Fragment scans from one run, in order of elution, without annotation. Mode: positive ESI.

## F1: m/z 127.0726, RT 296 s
81.0340 45
109.0286 100
127.0726 4

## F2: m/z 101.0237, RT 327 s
73.0290 100
83.0497 2
91.0395 6
101.0237 23

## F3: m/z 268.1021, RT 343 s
85.0291 1
136.0619 100
180.0630 3
181.0665 8
239.0987 1
240.1039 10
268.1020 25

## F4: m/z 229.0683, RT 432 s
70.0658 22
86.0970 62
116.0708 100
212.1112 2
229.0684 5

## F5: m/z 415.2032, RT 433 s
70.0659 1
97.0514 1
127.0728 31
139.0727 100
151.0726 27
187.1074 1
277.1380 34
289.1378 11
415.2032 4

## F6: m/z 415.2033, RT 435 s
70.0659 3
72.0815 4
84.0814 1
86.0970 2
97.0520 1
127.0728 32
128.0684 2
128.0774 6
139.0727 100
140.0680 6
140.0779 25
151.0727 26
152.0779 8
187.1079 2
228.1338 2
277.1378 20
278.1400 34
289.1359 6
290.1403 14

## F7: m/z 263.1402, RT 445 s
70.0659 3
72.0815 2
86.0970 100
95.0608 4
104.0532 5
109.0653 1
110.0716 2
122.0715 5
124.0871 1
130.0504 1
133.0318 5
136.0760 1
141.1019 1
150.0581 16
169.1338 3
217.1365 1
245.1282 2

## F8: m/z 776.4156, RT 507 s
70.0657 18
86.0969 12
209.1154 6
223.1039 7
248.1178 7
292.1628 10
304.1613 7
306.1784 8
370.8308 6
389.2160 11
573.3264 13
776.4144 100

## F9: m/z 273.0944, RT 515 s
70.0659 1
72.0814 100
79.0549 1
81.0706 2
84.0449 2
84.0813 2
86.0606 1
86.0969 4
91.0547 2
95.0496 1
107.0493 2
112.1123 1
118.0866 3
119.0494 3
121.0650 3
123.0429 1
140.1068 4
147.0419 12
153.0158 22
159.0084 1
171.0254 2
171.1458 8
174.1454 47
174.1698 2
183.0224 2
199.1394 2
255.0767 2
255.1052 1

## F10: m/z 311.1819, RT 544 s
70.0657 3
79.0549 4
81.0705 7
83.0862 2
86.0971 4
91.0547 5
93.0703 6
95.0494 3
95.0861 6
105.0702 5
107.0861 5
109.0651 2
109.1014 4
111.0807 4
119.0857 3
120.0813 4
121.0653 5
121.1016 4
136.0760 5
137.0598 3
249.0661 6
249.1454 3
249.1830 3
266.1748 3
275.2037 3
293.0924 7
293.2130 7
311.1831 100

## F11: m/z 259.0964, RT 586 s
86.0987 23
100.0415 26
101.0255 13
115.0411 14
115.0776 13
119.0513 17
121.0669 26
123.0462 27
147.0440 23
165.0546 22
168.1018 21
175.0713 21
176.0789 18
177.0546 17
178.0580 36
186.0907 29
190.0586 13
190.0945 22
191.0658 12
196.0970 31
204.1101 72
206.0528 16
214.0915 40
214.1093 18
216.1100 21
232.1044 100
242.0855 13
242.1827 14

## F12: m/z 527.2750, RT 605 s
81.0704 23
100.0398 70
105.0703 27
107.0859 25
109.1018 19
121.1015 22
138.0551 20
142.0499 22
144.0290 36
147.1167 29
154.0499 40
249.1638 23
267.1742 22
277.1586 21
319.1691 24
337.1805 31
350.1755 47
368.1862 23
390.2060 21
400.1918 27
408.2170 32
418.2013 67
436.2114 100
453.2370 22
454.2233 49
491.2536 57
509.2639 92
527.2804 68

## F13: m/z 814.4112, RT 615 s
137.0694 14
184.0730 42
234.1255 6
322.8792 9
381.7527 6
688.3062 7
770.3798 9
814.4097 100

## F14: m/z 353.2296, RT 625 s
95.0496 1
99.0443 1
107.0495 1
122.0364 3
150.0311 2
165.0545 100
168.0417 1
171.9920 2
183.0648 1
199.9870 3
215.0104 85
217.9974 5
224.0233 2
253.0262 3
257.0575 2
265.0617 1
270.0286 5
278.0329 1
279.0416 1
285.0521 51
293.0572 4
306.0280 1
311.0667 3
321.0520 6
335.2189 4
353.2293 48

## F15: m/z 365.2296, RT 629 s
122.0602 2
168.0807 2
182.0963 9
184.1122 2
196.0756 5
210.0915 17
211.0860 4
234.0916 2
236.0708 3
236.1069 5
238.0865 3
253.1333 4
260.1069 3
277.1345 3
278.1174 3
280.0865 2
281.0929 3
295.1449 2
305.0929 2
305.1291 2
319.1440 2
322.0951 2
322.1325 2
323.1387 12
333.1782 2
337.1540 2
347.1389 28
365.2280 100

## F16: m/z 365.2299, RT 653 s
85.0636 3
95.0842 3
107.0839 3
135.1150 2
168.0810 2
177.0547 13
182.0962 8
196.0758 3
205.0493 5
210.0914 15
211.0862 3
231.0642 2
236.0713 3
236.1072 4
238.0860 2
245.1902 3
253.1330 3
260.1068 2
263.2004 3
277.1334 2
281.1257 34
305.1291 2
322.1318 2
323.1387 10
324.1203 13
347.1389 23
347.2558 3
365.2293 100

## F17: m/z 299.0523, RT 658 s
79.0548 18
81.0705 19
91.0547 20
93.0704 15
95.0860 19
105.0703 26
107.0494 15
107.0858 12
117.0701 15
119.0858 14
129.0700 15
131.0856 16
133.1011 10
143.0856 17
145.0648 13
145.1012 14
155.0854 13
157.1015 14
159.0805 24
169.1010 18
171.1171 13
183.1167 14
185.1322 11
197.1329 13
215.1429 26
263.1795 10
281.1896 27
299.0534 100

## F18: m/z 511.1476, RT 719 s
81.0706 3
91.0548 3
95.0863 3
100.0399 3
105.0705 4
107.0860 2
109.1016 2
119.0857 2
121.1013 2
139.0867 4
142.0866 2
144.0296 3
154.0499 2
160.0753 3
182.0820 2
183.0765 3
278.1624 3
353.1935 2
367.1611 8
368.1673 5
386.1238 27
387.1270 100
403.2079 2
421.2204 4
439.2310 3
458.2524 3
476.2622 14
494.2728 14

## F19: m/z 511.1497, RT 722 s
70.0660 2
81.0708 3
83.0862 2
86.0971 2
89.0605 2
91.0548 2
93.0704 2
97.1021 2
100.0401 2
105.0705 2
107.0864 2
109.1018 3
133.0864 2
139.0866 3
160.0762 2
175.1125 2
182.0820 3
183.0774 2
353.1950 2
367.1609 8
368.1704 4
386.1233 29
387.1268 100
421.2197 4
439.2320 3
458.2505 3
476.2602 10
494.2732 11

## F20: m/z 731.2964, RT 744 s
81.0705 2
95.0858 2
98.0609 2
99.0810 1
105.0704 2
107.0858 4
109.1016 5
119.0859 1
123.1172 1
127.1124 2
133.1012 2
140.0697 4
151.1123 2
160.0752 3
182.0812 9
183.1384 2
184.0752 2
252.2809 1
322.0552 1
365.1354 3
366.1569 6
389.1472 100
389.1879 2
411.1289 1
416.6972 1
713.3026 2
713.4476 3
731.3013 13

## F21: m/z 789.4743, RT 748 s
80.8794 2
86.0970 27
87.1003 6
95.0861 4
112.8903 3
124.9999 9
140.0686 9
144.8105 2
184.0733 100
185.0766 28
186.0786 17
237.1091 6
434.7102 3
517.3210 3
771.4576 4
789.4739 67

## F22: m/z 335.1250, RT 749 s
70.0646 2
79.0537 1
81.0692 3
83.0849 2
91.0536 1
93.0692 1
95.0848 4
97.1003 1
98.0593 10
105.0701 2
109.1014 2
121.1002 1
125.0233 2
133.1003 1
136.0758 2
137.0950 1
140.0706 10
142.0500 2
143.0337 3
154.0652 3
164.0706 2
167.0730 3
168.0805 2
181.0885 4
182.0812 59
196.1121 100
281.0913 2
291.1133 3

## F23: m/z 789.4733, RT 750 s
86.0970 24
87.1001 7
97.0903 3
125.0000 14
140.0683 7
159.9875 2
184.0733 100
185.0769 35
186.0778 23
237.1086 5
316.9002 3
431.0794 3
745.4856 7
789.4744 82

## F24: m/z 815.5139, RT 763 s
86.0970 25
125.0005 7
177.1329 4
184.0733 100
185.0769 13
186.0786 6
213.1651 4
243.1200 5
500.9026 4
503.5359 5
815.5113 97

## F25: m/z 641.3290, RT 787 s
81.0704 39
87.0443 40
91.9217 100
95.0861 47
105.0701 57
107.0863 49
109.1015 43
175.0349 52
227.1284 42
361.2570 36
367.9055 36
408.2816 71
455.3000 38

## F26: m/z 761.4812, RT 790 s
84.0173 20
128.9284 22
210.0845 21
233.2517 21
382.4693 23
687.4504 26
701.4464 100
719.4905 35
743.5762 22
745.4511 92

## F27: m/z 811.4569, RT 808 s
81.0470 1
81.0511 1
81.0706 1
86.0969 1
95.0860 1
107.0862 2
125.0964 2
146.9823 2
149.0968 2
203.0663 1
215.1029 1
237.1096 2
259.0915 16
341.2657 5
375.2162 1
414.0531 1
465.2589 1
469.2946 1
483.3092 2
491.2781 1
574.1585 1
685.4673 2
703.4122 1
729.4545 17
737.4182 10
751.4366 41
769.4362 1
811.4570 100

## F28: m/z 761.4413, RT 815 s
73.0470 7
100.9643 8
101.0311 7
114.0119 7
118.8445 9
127.0730 34
155.1067 9
192.7802 8
237.1095 23
244.7592 9
269.8307 9
447.2254 9
701.4508 100
745.4494 89

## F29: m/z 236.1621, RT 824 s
105.0696 4
120.0450 6
146.0607 4
195.0992 5
195.1162 4
198.8824 4
213.1242 4
218.0816 6
236.1615 100

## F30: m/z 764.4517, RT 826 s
82.9155 4
84.9401 5
104.9486 4
120.9673 5
206.9129 5
209.0181 4
237.1089 5
238.1126 6
333.0249 5
588.4165 5
674.4150 5
700.4441 9
702.4533 62
746.4481 28
764.4520 100

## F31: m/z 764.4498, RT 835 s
81.0707 4
84.9406 3
91.9207 7
95.0863 4
101.0714 9
109.1020 6
123.1177 5
178.0932 3
236.1488 6
237.1103 4
287.3153 4
410.7793 5
512.4111 5
700.4462 5
702.4529 43
732.4606 9
746.4536 28
764.4559 100

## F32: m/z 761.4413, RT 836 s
77.9399 5
79.0551 2
81.0706 3
83.0862 2
95.0861 2
101.0714 6
141.0585 2
209.0191 2
237.1099 9
237.7529 2
238.1131 5
281.1382 2
313.9711 2
318.1151 2
402.2147 2
410.7650 2
544.2224 2
587.4180 8
631.4095 4
657.4593 10
669.4232 2
699.4426 6
700.4429 4
701.4503 100
717.4568 2
719.4576 3
731.4586 22
745.4482 28

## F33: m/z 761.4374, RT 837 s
77.9399 5
91.9195 3
91.9244 2
93.0709 2
101.0716 8
119.0856 2
125.0956 2
148.1640 2
209.0184 2
237.1099 11
238.1141 4
408.3426 2
508.3987 2
586.4171 3
587.4232 9
631.4064 7
657.4611 9
669.4268 3
675.4688 4
699.4415 9
700.4407 3
701.4497 100
701.5714 4
719.4625 8
729.4468 2
730.4606 3
731.4605 79
745.4452 28

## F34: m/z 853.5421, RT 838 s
79.0548 10
81.0705 10
95.0860 12
97.1018 9
105.0701 7
107.0861 9
109.1016 21
119.0862 7
161.9279 6
171.0099 6
204.2303 7
327.3045 6
333.2035 10
349.1988 6
407.4814 7
543.3268 15
587.7851 7
772.5364 7
853.5389 100

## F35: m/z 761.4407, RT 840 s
81.0486 6
89.0628 1
184.0784 1
237.0892 1
237.1148 13
289.1833 1
373.2404 1
383.2539 2
427.2866 2
453.2976 3
457.2973 2
483.3140 1
553.3897 1
585.4120 11
629.4016 8
649.4124 1
655.4543 12
667.4161 2
673.4603 3
697.4282 1
699.4439 100
715.4366 1
717.4547 4
729.4545 93
743.4361 6

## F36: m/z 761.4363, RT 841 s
77.9358 3
77.9396 5
91.9235 6
101.0715 7
107.0864 4
109.1018 3
119.0853 4
133.1007 3
139.9420 3
145.1336 3
237.1097 11
238.1141 6
476.7328 3
587.4170 7
631.4105 5
657.4557 13
699.4406 7
700.4480 4
701.4510 100
719.4665 6
731.4609 46
745.4476 33

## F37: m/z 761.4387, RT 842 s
89.0603 1
133.0859 1
184.0733 1
237.1097 11
343.2247 1
383.2554 2
453.2986 3
553.3839 1
585.4125 10
623.4272 1
629.4026 7
655.4543 11
667.4123 2
673.4664 3
699.4441 88
699.5515 1
699.6353 1
715.4349 1
717.4566 4
729.4545 16
743.4351 6
761.4474 100

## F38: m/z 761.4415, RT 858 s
95.0858 15
237.1098 34
271.1602 14
351.1654 16
701.4562 100
719.4659 28
745.4479 99

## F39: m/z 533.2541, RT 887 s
71.0863 10
79.0202 3
85.1018 9
87.0446 4
89.0606 19
117.0916 9
147.8742 4
189.0312 5
195.0999 8
218.9641 3
257.2489 6
265.0622 69
265.0882 6
321.1247 56
343.7675 4
377.1875 88
433.2498 55
434.8480 4
472.1861 5
486.2024 11
489.3130 45
501.2253 21
506.2606 5
516.2471 100

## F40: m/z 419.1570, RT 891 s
123.0054 4
123.0418 2
228.0623 2
302.0783 3
345.1186 2
378.2977 100
387.1314 83
419.1575 65

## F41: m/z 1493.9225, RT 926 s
83.0475 3
83.0528 4
91.9221 3
120.9038 1
237.1097 12
266.8596 2
279.3193 1
334.9530 2
501.3177 4
599.6494 2
703.4712 5
704.4851 7
729.4487 6
730.4541 6
747.3257 3
747.4648 100
747.5821 1
747.6063 2
748.4686 95
1058.5626 2
1064.4377 2

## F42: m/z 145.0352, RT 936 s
71.0499 2
78.9977 2
81.0149 2
85.0290 1
97.0081 16
99.0445 11
104.0090 2
117.0702 1
121.9664 12
122.0195 100
127.0392 3
145.0353 5

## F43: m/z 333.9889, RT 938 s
70.0658 6
82.0660 7
146.0604 6
156.0801 2
169.9719 2
173.9673 2
176.8890 2
186.9681 3
187.9829 7
209.9847 4
247.0155 3
249.9614 3
266.9670 2
273.0318 2
285.9857 2
286.9912 2
289.0092 100
293.0049 3
294.9417 3
298.9944 2
299.9987 4
301.0093 5
307.0200 21
310.9559 2
311.0530 2
320.9968 4
330.0367 6
333.9891 43

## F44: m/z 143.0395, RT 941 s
70.0133 14
72.0814 1
78.9978 3
79.0185 100
88.0237 44
97.0081 22
97.0289 3
97.0765 18
101.0713 2
102.0133 3
102.0341 1
118.9676 3
119.9687 1
120.0239 59
125.0234 3

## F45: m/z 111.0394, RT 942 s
78.9994 3
79.0185 5
83.0498 4
83.0609 1
87.0045 4
88.0048 100
91.0062 1
93.0703 1
97.0100 46
98.9618 1
100.0115 10
102.9566 1
106.0152 2

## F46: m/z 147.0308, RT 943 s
78.9976 2
91.0548 2
97.0081 10
105.0703 3
119.0688 2
119.0858 4
122.0195 7
123.9647 10
124.0151 100
142.0256 29
147.0309 8

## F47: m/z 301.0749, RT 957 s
70.0658 17
79.0549 5
82.9739 6
85.9263 6
116.0707 21
119.9699 6
162.9184 6
194.0075 7
301.0751 100

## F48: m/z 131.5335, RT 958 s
71.0498 4
71.9300 59
72.0814 2
72.9378 49
78.9996 3
79.0185 2
86.0606 2
86.0970 74
87.0047 2
88.0048 100
89.9404 20
90.9038 6
90.9482 35
97.0100 58
99.0036 9
100.0122 3
103.0548 1
106.0154 3
107.9508 49
108.9511 4
108.9586 14
111.0207 3
113.9640 21
115.9643 25
116.9721 7
122.0194 15
125.9612 90
126.9613 8

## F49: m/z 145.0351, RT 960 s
71.0498 3
78.9976 2
81.0341 1
85.0289 1
97.0080 15
99.0445 11
104.0089 2
121.9664 8
122.0194 100
127.0391 2
145.0353 4

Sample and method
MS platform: Q Exactive
Medium: modified YMS agar
Extract: ethyl acetate
Run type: medium control
Title: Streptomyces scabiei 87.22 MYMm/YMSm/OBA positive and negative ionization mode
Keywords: plant pathogen Streptomyces scabiei
